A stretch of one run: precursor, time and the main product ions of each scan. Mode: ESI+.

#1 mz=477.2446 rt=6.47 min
strong (>30%): 397.186 477.245
medium (5-30%): 219.106 272.801 287.220 349.204 355.125 369.914 375.198 380.175 391.186 398.191 411.199 438.241 444.258
weak (<5%): 413.182

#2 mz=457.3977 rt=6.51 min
strong (>30%): 380.315 398.332 457.398
medium (5-30%): 186.167 204.155 208.851 282.839 300.829 312.222 337.320 341.162 341.198 359.000 381.306 383.156 399.323 401.953 440.179

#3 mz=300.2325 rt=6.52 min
strong (>30%): 183.111 187.086 199.148 202.129 205.156 220.167 221.116 228.177 245.176 251.133 255.208 256.212 269.196 300.231
medium (5-30%): 169.099 187.148 192.171 283.281

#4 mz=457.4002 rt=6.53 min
strong (>30%): 380.318 398.327 457.400
medium (5-30%): 181.187 211.135 228.861 247.244 257.041 265.253 270.183 279.007 279.150 306.275 314.136 373.097 381.340 399.332 437.137

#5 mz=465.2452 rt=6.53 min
strong (>30%): 465.245
medium (5-30%): 367.265 368.272
weak (<5%): 192.979 222.090 227.143 244.965 252.096 255.116 268.148 298.155 319.068 323.143 346.063 351.096 357.376 369.185 442.310

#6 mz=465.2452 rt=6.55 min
strong (>30%): 465.246
medium (5-30%): 244.997 268.933 280.144 344.016 367.263
weak (<5%): 173.142 235.001 285.893 322.843 368.272 388.136 389.967 411.022 429.041 443.221 447.030 460.928

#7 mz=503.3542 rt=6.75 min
strong (>30%): 503.357
medium (5-30%): 232.827 257.014 260.055 262.907 263.028 274.909 302.879 303.994 335.954 336.776 358.243 362.942 465.026 469.297 471.133 497.240 500.293

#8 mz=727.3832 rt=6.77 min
strong (>30%): 727.381
medium (5-30%): 211.030 248.993 313.223 388.965 426.158 457.271 470.926 501.921 509.168 517.808 528.969 541.050 547.230 563.001 564.105 565.983 595.670

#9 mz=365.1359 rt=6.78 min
strong (>30%): 365.136
medium (5-30%): 185.076 191.111 195.988 214.990 221.004 232.883 233.076 243.179 272.099 280.955 284.306 285.298 348.155
weak (<5%): 167.983

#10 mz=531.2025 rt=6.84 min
strong (>30%): 413.151 495.226 531.204
medium (5-30%): 267.092 285.099 303.110 367.177 496.233
weak (<5%): 174.134 235.151 321.074 368.130 369.159 385.183 431.166 451.328 469.352 477.224

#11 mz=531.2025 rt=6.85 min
strong (>30%): 495.222 531.200
medium (5-30%): 285.102 303.108 413.150 414.156 451.334 496.230
weak (<5%): 174.128 267.087 268.093 286.105 304.120 351.162 385.194 431.157 451.225 497.234

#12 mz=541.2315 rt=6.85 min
strong (>30%): 495.228 541.233
medium (5-30%): 267.085 285.100 303.114 385.196 413.143 479.257 480.263 481.269 496.234 513.236
weak (<5%): 180.010 268.087 316.910 345.058 430.187 498.239

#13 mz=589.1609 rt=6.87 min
strong (>30%): 495.238 531.205 533.200
medium (5-30%): 275.081 285.103 365.127 366.157 435.079 459.157 479.220 479.260 496.229 519.300 532.209 534.210 534.312 535.182 537.201

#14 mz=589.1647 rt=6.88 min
strong (>30%): 531.204 533.201
medium (5-30%): 272.920 291.191 316.218 351.203 359.185 396.823 397.311 411.181 427.105 479.020 480.274 495.219 495.258 507.330 513.245 532.205

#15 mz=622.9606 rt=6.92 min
strong (>30%): 231.119 321.182 322.973
medium (5-30%): 292.857 292.978 303.195 311.246 320.298 321.083 331.219 353.967 424.178 450.924 465.085 502.877 516.251 545.215 621.408

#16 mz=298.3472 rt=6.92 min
strong (>30%): 165.978 225.047 267.004 268.016 269.016 298.343
medium (5-30%): 186.219 189.136 207.112 220.889 224.043 242.007 243.015 253.198 257.012 268.046 273.084 285.098

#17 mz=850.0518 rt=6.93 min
strong (>30%): 807.998
medium (5-30%): 192.905 228.158 299.254 322.993 325.246 359.109 376.848 426.925 440.873 503.418 511.201 536.175 571.751 612.397 777.983 803.398 812.943

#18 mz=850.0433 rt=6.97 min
strong (>30%): 808.016
medium (5-30%): 242.942 299.258 303.054 365.142 366.754 386.028 396.115 424.224 535.141 602.838 611.120 629.055 745.371 797.343 809.004 809.542 816.228

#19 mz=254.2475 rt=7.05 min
strong (>30%): 172.171 254.249
medium (5-30%): 173.105 173.174
weak (<5%): 164.986

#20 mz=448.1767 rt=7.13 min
strong (>30%): 404.187 448.176
medium (5-30%): 181.085 220.046 228.132 232.041 242.981 258.073 270.872 275.049 280.317 283.182 348.808 362.058 391.366 405.186 406.200 445.276

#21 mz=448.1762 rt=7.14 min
strong (>30%): 404.183 448.172
medium (5-30%): 191.140 229.095 232.043 273.090 283.136 285.072 341.120 399.153 404.237 404.368 405.188 406.197
weak (<5%): 233.043 385.215 401.047 417.069

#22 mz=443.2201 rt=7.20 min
strong (>30%): 198.057 210.056 228.073 272.060 382.200
medium (5-30%): 184.043 184.121 211.064 234.107 254.176 256.092 355.212 357.180 377.133 384.197 393.196 401.159 403.176

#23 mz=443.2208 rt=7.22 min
strong (>30%): 210.059 228.068 272.057 382.204
medium (5-30%): 186.051 191.009 198.062 212.048 214.021 229.064 236.119 261.101 272.111 273.055 274.050 326.135 364.257 383.221

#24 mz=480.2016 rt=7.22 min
strong (>30%): 404.184
medium (5-30%): 185.131 198.058 210.058 228.068 232.039 313.182 315.131 357.175 375.192 376.190 382.209 405.188 406.179 480.198
weak (<5%): 243.090 332.197 339.165

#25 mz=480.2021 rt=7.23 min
strong (>30%): 404.187 405.190
medium (5-30%): 173.131 210.061 228.072 313.181 340.163 357.172 375.187 382.201 406.186 463.299 480.209
weak (<5%): 179.009 232.036 255.212 383.213 411.203

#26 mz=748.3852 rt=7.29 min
strong (>30%): 448.176
medium (5-30%): 404.183 449.180 450.178
weak (<5%): 329.285 382.238 383.255 386.213 405.189 420.202 451.190 481.219 483.892 567.361 581.245 605.570 658.209 709.572

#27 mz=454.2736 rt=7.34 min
strong (>30%): 239.142
medium (5-30%): 240.149 281.157
weak (<5%): 179.132 187.011 231.036 239.101 242.964 247.107 248.119 271.174 348.011 351.178 359.172 366.293 399.203 434.223 452.169

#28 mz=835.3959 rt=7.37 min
strong (>30%): 835.404
medium (5-30%): 212.116 262.175 281.141 318.121 328.987 413.261 417.047 495.186 529.831 569.288 611.121 636.739 656.033 719.073 795.065
weak (<5%): 479.941 680.100

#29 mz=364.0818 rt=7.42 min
strong (>30%): 260.022 261.021 286.037 364.081
medium (5-30%): 166.985 167.987 181.064 223.102 236.205 237.006 237.212 239.139 250.186 260.057 282.176 287.038 305.229 344.228

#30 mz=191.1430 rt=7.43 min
strong (>30%): 191.145
medium (5-30%): 175.111 176.112

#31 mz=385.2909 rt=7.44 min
strong (>30%): 385.292
medium (5-30%): 192.108 201.155 235.066 253.052 255.214 265.164 276.076 285.185 303.114 306.100 341.122 359.129 360.134 369.117 371.206 383.195 383.322

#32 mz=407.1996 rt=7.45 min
strong (>30%): 191.141 239.142 251.107 303.139
medium (5-30%): 186.093 192.147 199.078 199.105 208.111 224.120 225.095 238.093 252.106 255.140 305.142 329.167 350.226 405.181

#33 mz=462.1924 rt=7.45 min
strong (>30%): 418.202 462.188
medium (5-30%): 195.095 203.067 207.064 250.151 258.184 269.102 270.116 277.213 290.137 325.011 392.197 393.190 419.218 420.199 436.091 445.227

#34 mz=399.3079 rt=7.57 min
strong (>30%): 399.306
medium (5-30%): 176.078 195.124 211.078 229.154 256.144 266.070 353.194 358.153 359.027 359.197 370.178 384.190 387.208
weak (<5%): 279.975 335.204 379.301 381.180

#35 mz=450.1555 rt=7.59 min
strong (>30%): 260.019 316.082 317.083 394.095 450.162
medium (5-30%): 196.122 227.109 269.014 269.152 270.151 283.175 306.955 323.948 356.113 373.223 395.106 448.274 448.334

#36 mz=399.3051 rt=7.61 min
strong (>30%): 399.307
medium (5-30%): 207.031 269.085 274.933 283.265 305.107 315.178 343.228 345.175 359.128 359.193 360.253 375.161 377.194 381.326 395.207 397.227
weak (<5%): 357.153

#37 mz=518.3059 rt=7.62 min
strong (>30%): 188.141 189.147 228.100 310.181 414.239
medium (5-30%): 216.137 239.119 240.111 267.931 309.281 310.308 311.189 335.210 336.196 391.207 412.270 415.248 439.368

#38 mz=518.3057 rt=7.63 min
strong (>30%): 188.146 228.102 414.244 415.244 518.310
medium (5-30%): 185.035 189.152 193.054 211.074 249.158 287.137 310.182 311.180 313.167 336.192 340.260 353.209 401.195

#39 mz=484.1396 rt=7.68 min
strong (>30%): 380.072
medium (5-30%): 167.994 207.083 237.127 256.793 276.010 291.235 303.140 320.197 328.097 377.214 381.075 382.083 384.192 464.247 466.416 467.179 481.280

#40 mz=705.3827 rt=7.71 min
strong (>30%): 705.386
medium (5-30%): 184.078 232.853 245.125 276.191 283.267 295.147 295.254 335.217 398.122 451.178 519.262 524.251 568.573 581.489 611.166 670.432 701.416

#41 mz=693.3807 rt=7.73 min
strong (>30%): 693.385
medium (5-30%): 239.092 250.970 286.172 309.173 309.283 322.272 335.254 337.101 347.193 501.930 520.257 525.249 572.280 575.488 576.497 577.513 691.377

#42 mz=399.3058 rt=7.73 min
strong (>30%): 399.306
medium (5-30%): 192.147 233.018 236.069 258.230 270.166 279.268 285.169 337.284 358.152 369.178 376.164 379.315 395.206 397.264
weak (<5%): 140.133

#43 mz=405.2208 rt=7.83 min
strong (>30%): 249.125 327.173
medium (5-30%): 181.101 188.056 193.103 221.097 222.109 224.107 250.131 265.103 275.232 286.207 325.162 328.171 328.207 344.111 403.226 403.393

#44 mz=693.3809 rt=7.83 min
strong (>30%): 693.377
medium (5-30%): 415.352
weak (<5%): 310.286 411.194 413.260 423.200 448.185 453.061 453.184 486.823 519.274 523.260 542.615 551.287 590.976 632.442 691.434 691.552

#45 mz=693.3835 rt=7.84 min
strong (>30%): 693.383
medium (5-30%): 193.097 216.175 225.087 264.241 283.265 311.294 328.126 398.168 418.340 427.819 437.074 463.264 484.662 579.456 610.249 619.396 673.271

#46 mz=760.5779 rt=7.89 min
strong (>30%): 184.072 185.076
medium (5-30%): 169.023 229.133 296.958 297.080 311.104 329.261 421.242 456.177 496.333 570.007 575.504 681.482 700.409 723.591 725.586 745.254

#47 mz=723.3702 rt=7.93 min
strong (>30%): 723.370
weak (<5%): 184.075 285.133 293.177 308.081 311.310 356.190 358.249 373.164 511.142 576.476 579.520 600.030 639.770 650.632 655.352 662.365 721.403

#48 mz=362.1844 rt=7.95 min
strong (>30%): 207.077 248.115 257.123 285.098 298.157 303.107 304.117 360.364 362.184
medium (5-30%): 234.121 239.942 268.297 284.265 299.161 307.094 312.144 345.141 349.082

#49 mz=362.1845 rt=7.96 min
strong (>30%): 216.088 221.029 248.833 283.258 285.101 298.161 303.109 305.111 312.147 359.258 360.366 362.185
medium (5-30%): 249.113 267.085 268.299 302.196 339.224 340.314

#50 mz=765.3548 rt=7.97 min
strong (>30%): 707.398 708.397
medium (5-30%): 709.405
weak (<5%): 184.074 186.080 342.085 362.191 395.137 578.559 636.683 662.505 682.658 704.397 757.482 761.359 762.337 763.336 763.490

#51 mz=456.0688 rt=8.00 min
strong (>30%): 207.005 272.057 289.083
medium (5-30%): 179.993 181.001 191.995 208.009 208.999 228.080 255.096 256.101 257.109 273.056 290.084 291.079 312.994
weak (<5%): 176.042 177.980

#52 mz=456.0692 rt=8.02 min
strong (>30%): 207.005 272.054 289.083
medium (5-30%): 179.996 181.000 191.993 208.009 208.997 255.095 256.101 257.109 273.061 290.087 291.086 312.993
weak (<5%): 182.010 227.063 228.086

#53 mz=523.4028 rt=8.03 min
strong (>30%): 299.190 317.197
medium (5-30%): 254.133 263.186 281.177 300.192 303.221 312.287 318.210 365.099 441.190
weak (<5%): 222.197 308.295 337.199 392.185 411.191 427.277 519.230

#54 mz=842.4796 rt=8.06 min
strong (>30%): 199.077 211.133 229.140 329.235 361.119 369.178 457.286 479.221 707.358
medium (5-30%): 289.118 305.148 339.203 348.257 348.757 357.199 458.288 478.365 575.389

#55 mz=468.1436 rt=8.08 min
strong (>30%): 364.083 468.147
medium (5-30%): 193.087 211.152 227.118 253.200 260.017 286.029 287.139 299.242 311.294 312.052 365.082 368.349 369.355 390.093 391.104
weak (<5%): 224.117

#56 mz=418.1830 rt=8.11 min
strong (>30%): 175.112 191.147 227.021 230.981 250.065 284.054 323.112 335.182 359.236 362.095 363.197 379.215 397.222 415.230
medium (5-30%): 268.078 272.151 361.196 415.403

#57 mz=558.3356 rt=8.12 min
strong (>30%): 239.143 343.206
medium (5-30%): 226.137 240.148 249.107 283.266 313.286 319.193 330.283 341.212 341.326 344.208 523.239 524.233 555.523 556.543
weak (<5%): 267.004 345.208

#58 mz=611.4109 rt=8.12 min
strong (>30%): 283.268 611.407
medium (5-30%): 199.143 249.118 284.269 306.092 306.774 307.259 308.760 349.214 377.216 381.142 394.360 575.304 591.259 608.527 609.343 609.407

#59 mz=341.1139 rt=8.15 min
strong (>30%): 259.034
medium (5-30%): 175.134 226.054 260.040 261.033
weak (<5%): 176.213 225.053 225.128 227.064 228.058 243.106 256.267 258.184 262.029 296.146 317.211

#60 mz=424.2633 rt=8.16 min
strong (>30%): 251.144
medium (5-30%): 223.110 224.113 225.125 232.099 252.147 301.158 329.188 330.197
weak (<5%): 193.079 193.135 194.073 203.122 223.043 226.129 253.150 302.169 345.164

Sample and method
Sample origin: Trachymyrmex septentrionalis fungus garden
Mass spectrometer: maXis
Material: fungus garden
Extract: dichloromethane/methanol
Method: C18 reversed phase, ESI, maXis Q-TOF
Project: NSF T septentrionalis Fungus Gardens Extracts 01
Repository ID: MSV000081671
